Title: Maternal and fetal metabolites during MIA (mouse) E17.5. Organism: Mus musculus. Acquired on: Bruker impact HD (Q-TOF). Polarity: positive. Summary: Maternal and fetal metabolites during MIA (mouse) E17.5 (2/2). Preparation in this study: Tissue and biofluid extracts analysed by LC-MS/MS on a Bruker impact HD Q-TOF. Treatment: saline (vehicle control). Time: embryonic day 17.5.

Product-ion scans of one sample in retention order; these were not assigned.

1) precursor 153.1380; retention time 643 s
Peak m/z	Abund
83.0622	8
120.0260	9
133.9738	7
135.0863	11
135.9201	7
153.1365	100

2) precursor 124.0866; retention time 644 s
Peak m/z	Abund
83.0575	2
124.0865	100

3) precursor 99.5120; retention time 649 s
Peak m/z	Abund
76.9298	15
88.0054	26
97.0105	79
99.5114	100

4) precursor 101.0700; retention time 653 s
Peak m/z	Abund
97.0102	6
98.0098	30
101.0701	100

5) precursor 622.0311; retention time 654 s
Peak m/z	Abund
125.9876	7
144.9384	8
149.9587	8
157.1272	7
208.9089	6
228.9173	8
268.7806	6
413.9712	10
414.9553	7
452.7336	7
540.0038	23
541.0549	9
573.3763	6
580.9711	8
619.3603	49
619.4495	8
620.3890	16
622.0294	100

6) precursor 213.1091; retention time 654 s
Peak m/z	Abund
85.1000	11
97.0873	14
130.0860	10
167.0458	16
170.1908	14
213.1081	100

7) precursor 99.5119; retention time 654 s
Peak m/z	Abund
79.0006	42
83.0871	48
88.0095	48
97.0048	100
98.0062	39

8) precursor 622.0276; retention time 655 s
Peak m/z	Abund
133.0853	6
181.8758	6
185.8860	7
188.9057	7
190.9004	11
248.9204	7
254.9355	9
290.9316	6
331.9549	6
351.9532	9
446.7228	9
540.0123	10
541.0101	7
574.3218	7
610.9090	6
619.3591	33
620.3695	19
622.0295	100

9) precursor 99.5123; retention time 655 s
Peak m/z	Abund
88.0022	35
97.0102	100
98.0074	32

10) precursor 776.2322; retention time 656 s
Peak m/z	Abund
223.0616	35
224.0606	27
225.0421	44
285.0052	58
297.0821	21
299.0636	59
300.0633	29
341.0197	18
355.0688	100
356.0672	37
359.0266	68
360.0336	23
371.1020	77
372.0985	18
429.0905	42
445.1200	56
447.1189	26
693.9841	45

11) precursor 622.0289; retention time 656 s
Peak m/z	Abund
190.9003	6
210.9175	7
233.1844	10
245.9341	12
268.9450	7
291.9413	8
292.9275	8
358.7879	8
391.3010	8
515.3213	7
527.3538	9
540.0114	17
573.3581	12
618.8580	9
619.3672	44
620.3209	7
620.3684	21
622.0251	100

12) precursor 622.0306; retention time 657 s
Peak m/z	Abund
189.1328	6
245.9380	11
284.8170	13
334.9377	7
410.8581	9
435.3004	6
436.9871	7
447.3116	6
448.7201	6
506.3893	6
515.3285	6
540.0035	18
573.3585	11
598.0003	7
619.3625	35
619.4365	6
620.3924	10
622.0345	100

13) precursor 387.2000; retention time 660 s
Peak m/z	Abund
122.0702	9
132.9926	8
155.1391	8
218.0699	5
237.1384	7
238.9079	5
247.9213	4
268.1334	4
326.8142	4
341.7883	8
342.7721	5
361.8103	8
363.0282	8
371.1982	7
385.2132	11
385.2540	34
385.2873	8
387.1981	100

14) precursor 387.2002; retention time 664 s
Peak m/z	Abund
80.9460	14
133.9319	10
161.9682	11
162.9073	16
225.0202	9
228.0441	10
240.8526	8
244.0936	9
265.9748	7
283.1441	12
303.8222	7
341.1929	20
348.7554	6
353.2893	8
385.1750	15
385.2297	37
385.6805	7
387.1991	100

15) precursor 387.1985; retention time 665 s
Peak m/z	Abund
140.0687	7
184.8880	8
213.0465	8
220.9567	10
285.1521	11
292.8039	10
323.0362	7
330.7718	9
339.3424	7
341.1920	10
342.7812	20
352.9372	5
380.8110	14
385.2307	21
385.2618	34
387.2027	100

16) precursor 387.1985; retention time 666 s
Peak m/z	Abund
120.0634	7
121.1001	6
133.1007	5
161.9704	6
244.8509	6
261.1854	5
261.8922	4
286.8547	5
297.2450	6
312.8039	5
333.1630	5
339.3561	12
340.3506	5
341.1880	5
379.7738	7
385.2285	12
385.2976	15
387.1998	100

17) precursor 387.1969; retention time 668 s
Peak m/z	Abund
80.9471	18
82.9442	4
100.1125	2
184.8864	3
190.9020	5
216.9266	2
218.9155	3
220.8638	3
252.8717	2
284.8133	2
339.3424	6
341.1886	3
342.7706	2
361.8150	2
362.8224	2
385.2561	35
385.3468	4
387.1987	100

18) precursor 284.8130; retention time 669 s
Peak m/z	Abund
133.9706	12
210.8826	32
223.8616	10
233.8865	18
233.9053	19
240.8724	11
242.2848	11
243.8843	18
251.9104	17
256.8818	11
260.8991	12
261.8974	34
262.8919	11
263.8913	20
272.6985	10
279.9051	100
283.1627	18
284.8124	10

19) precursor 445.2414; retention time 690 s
Peak m/z	Abund
121.0002	10
135.0070	10
184.8834	8
236.1336	9
242.8442	8
248.8480	12
261.0449	11
270.8168	11
284.8069	8
286.1188	10
342.7737	15
380.7513	8
384.6757	7
399.2174	7
399.2460	8
401.8007	11
443.3363	21
445.2413	100

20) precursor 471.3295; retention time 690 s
Peak m/z	Abund
89.0584	6
90.9748	5
115.9629	5
139.1138	8
142.9967	5
162.9082	6
190.8966	6
250.9655	5
268.1015	6
284.7945	9
285.8092	8
310.1067	7
359.3088	5
439.3459	5
469.1846	5
469.3032	5
469.4851	5
471.3299	100

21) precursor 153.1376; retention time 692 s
Peak m/z	Abund
112.9686	6
116.9701	4
153.1391	100

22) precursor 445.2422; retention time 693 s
Peak m/z	Abund
80.9476	15
184.8900	16
196.1433	10
208.8936	8
278.8298	8
279.1730	9
303.8198	9
307.2413	9
341.1590	11
341.1906	14
357.1864	8
385.2271	7
399.2381	22
428.8319	7
442.2917	9
443.3055	15
443.3312	15
445.2419	100

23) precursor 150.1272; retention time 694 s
Peak m/z	Abund
123.9724	12
150.1295	100

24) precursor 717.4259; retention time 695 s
Peak m/z	Abund
77.0216	4
117.0908	11
186.1176	5
190.8999	7
204.1572	5
208.9151	4
221.1407	5
436.3070	5
441.2208	8
442.2279	9
497.2772	100
498.2849	21
538.2687	4
567.7187	4
713.7704	4
715.4996	7
715.7911	4
717.4274	79

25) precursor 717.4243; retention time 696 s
Peak m/z	Abund
81.0284	14
118.0980	8
135.0033	8
140.9629	7
184.0667	7
186.1222	12
200.1242	11
221.1594	7
229.1397	9
243.1318	12
247.1615	9
441.2139	9
491.5205	8
497.2789	100
498.2100	11
498.2817	48
670.7403	7
717.4297	89

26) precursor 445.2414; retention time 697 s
Peak m/z	Abund
140.9033	5
174.9915	7
247.1664	4
248.9184	4
275.1479	4
285.8090	4
287.1594	5
341.2002	7
342.1931	5
355.2282	4
385.3537	6
399.2405	7
401.7026	5
410.8625	5
438.9788	4
443.2979	13
443.3307	7
445.2367	100

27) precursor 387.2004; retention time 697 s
Peak m/z	Abund
80.9457	6
107.9705	10
190.8945	12
213.0422	7
223.0637	7
232.8923	6
283.1566	5
295.1904	7
321.9849	6
339.2767	6
339.3371	12
340.1055	10
341.1927	11
344.7696	5
385.0952	8
385.2509	29
385.2948	13
387.1981	100

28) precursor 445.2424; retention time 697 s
Peak m/z	Abund
74.9357	7
263.1596	6
265.1411	6
279.0892	5
280.8255	7
281.0854	6
288.8432	7
334.8996	8
351.0281	4
377.1011	4
385.3917	5
427.0943	6
443.2815	9
443.3261	14
445.2407	100

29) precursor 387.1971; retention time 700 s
Peak m/z	Abund
80.9475	14
85.1018	11
121.1001	10
184.8851	10
191.1749	6
216.9244	6
223.2164	8
239.0257	4
258.8387	4
259.1394	9
318.1357	8
329.8182	7
339.3284	5
361.7605	6
379.8102	5
385.1887	4
385.2528	58
387.1968	100

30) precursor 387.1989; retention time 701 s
Peak m/z	Abund
80.9536	9
90.9777	7
98.9845	7
115.9675	6
140.9042	5
145.9599	7
182.8954	5
221.0039	8
273.8972	6
287.1248	6
299.1441	6
338.3421	10
340.7678	6
341.1897	6
345.1900	11
385.2556	58
385.3423	9
387.1967	100
